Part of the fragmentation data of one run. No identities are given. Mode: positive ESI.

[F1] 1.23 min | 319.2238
104.9803; 5,
116.9678; 11,
134.9820; 6,
146.0077; 6,
161.0147; 6,
162.9733; 100,
163.9789; 6,
164.9697; 14,
166.9139; 5,
171.1181; 6,
180.9835; 33,
193.1062; 6,
219.1013; 6,
240.9859; 64,
242.1015; 6,
242.9810; 19,
249.0937; 6,
258.9943; 8

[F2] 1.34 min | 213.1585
97.9941; 13,
99.9923; 6,
107.0028; 17,
107.9950; 7,
116.0041; 16,
132.0158; 7,
135.9409; 6,
136.0825; 7,
137.0000; 70,
137.9999; 6,
138.0934; 8,
142.1001; 7,
146.0069; 100,
151.0035; 7,
151.0426; 6,
156.1256; 7,
176.0081; 21,
213.1587; 18

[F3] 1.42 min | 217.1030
97.9931; 18,
106.9995; 22,
107.9970; 10,
108.9921; 6,
116.0046; 16,
137.0017; 100,
137.9975; 16,
138.9968; 10,
141.0007; 11,
146.0062; 57,
147.0040; 23,
148.0024; 16,
176.0075; 18,
177.0046; 9,
178.9460; 7,
215.0908; 6,
215.1201; 8,
217.1039; 24

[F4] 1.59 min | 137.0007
90.8844; 5,
91.0514; 12,
92.0549; 5,
93.0678; 7,
97.9946; 48,
101.0017; 7,
102.0002; 6,
105.9941; 7,
106.9716; 7,
106.9996; 100,
107.0519; 5,
107.9970; 6,
115.0045; 7,
116.0049; 49,
121.0332; 5,
125.0093; 7,
134.9791; 6,
135.0513; 6

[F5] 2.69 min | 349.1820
55.0156; 8,
133.1019; 7,
143.0840; 7,
169.9487; 6,
179.1142; 7,
181.2100; 7,
194.9248; 7,
215.0813; 9,
216.0163; 7,
228.1090; 7,
259.0477; 6,
270.1306; 45,
271.1331; 20,
297.1859; 6,
307.1417; 6,
307.6861; 9,
315.1913; 6,
349.1813; 100

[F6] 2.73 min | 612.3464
158.0087; 12,
184.0960; 48,
195.1349; 18,
198.1163; 10,
228.1390; 10,
231.1730; 13,
270.1312; 18,
281.1489; 10,
289.1071; 9,
299.1514; 19,
356.9745; 10,
392.1255; 12,
519.4719; 10,
579.1104; 12,
596.3141; 12,
597.3465; 12,
609.3312; 13,
612.3462; 100

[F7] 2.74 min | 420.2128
147.0774; 9,
147.1127; 6,
153.0919; 5,
160.9441; 6,
172.0462; 6,
174.0279; 6,
219.0778; 9,
251.7865; 6,
278.1300; 8,
289.2425; 6,
327.1381; 6,
370.1768; 29,
373.1801; 6,
402.2021; 100,
403.2062; 22,
404.2000; 46,
405.2010; 12,
420.2133; 10

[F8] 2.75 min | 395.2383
130.0837; 15,
170.0810; 6,
193.0823; 18,
261.1427; 15,
263.1604; 12,
272.1103; 7,
277.1436; 21,
319.1874; 6,
336.1809; 8,
361.1904; 10,
363.2133; 10,
375.2087; 7,
376.1839; 14,
376.2194; 7,
377.2300; 22,
378.1695; 8,
393.2206; 56,
395.2390; 100

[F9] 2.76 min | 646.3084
184.0959; 16,
199.1175; 20,
248.1429; 14,
269.1474; 19,
270.1370; 22,
271.1452; 21,
328.1750; 13,
409.2181; 15,
413.1713; 15,
596.2718; 36,
597.2729; 21,
625.3146; 16,
626.3158; 14,
628.2925; 34,
629.3091; 26,
644.3438; 23,
644.3646; 24,
646.3086; 100

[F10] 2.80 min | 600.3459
104.0683; 7,
174.1114; 6,
184.0952; 13,
185.1030; 6,
188.1245; 10,
206.0800; 8,
287.1563; 7,
298.2018; 14,
316.2109; 20,
317.2156; 7,
417.2552; 8,
519.4876; 6,
566.2997; 6,
580.3318; 12,
582.3336; 10,
586.2893; 11,
598.3303; 20,
600.3475; 100

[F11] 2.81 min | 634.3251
104.0699; 16,
133.0973; 14,
184.1008; 19,
230.1184; 14,
242.1187; 14,
309.1819; 17,
339.1518; 23,
422.1918; 13,
551.2848; 13,
584.2618; 13,
585.2579; 13,
596.3159; 19,
614.2840; 52,
616.2975; 39,
618.2926; 13,
631.3215; 26,
632.2957; 21,
634.3253; 100

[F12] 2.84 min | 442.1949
119.0649; 3,
127.0826; 3,
133.0812; 2,
156.1062; 3,
163.0058; 2,
183.0756; 2,
195.0928; 2,
223.1051; 3,
281.0963; 3,
349.1256; 3,
405.1821; 3,
406.2141; 7,
407.2228; 3,
424.1877; 3,
435.1774; 3,
439.1960; 4,
440.2125; 3,
442.1953; 100

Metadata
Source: Cyanobacteria
Mass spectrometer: maXis
Preparation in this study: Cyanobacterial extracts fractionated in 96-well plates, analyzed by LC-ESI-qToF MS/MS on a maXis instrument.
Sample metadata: method: LC-ESI-qToF MS/MS, maXis
Study: Cyanobacteria
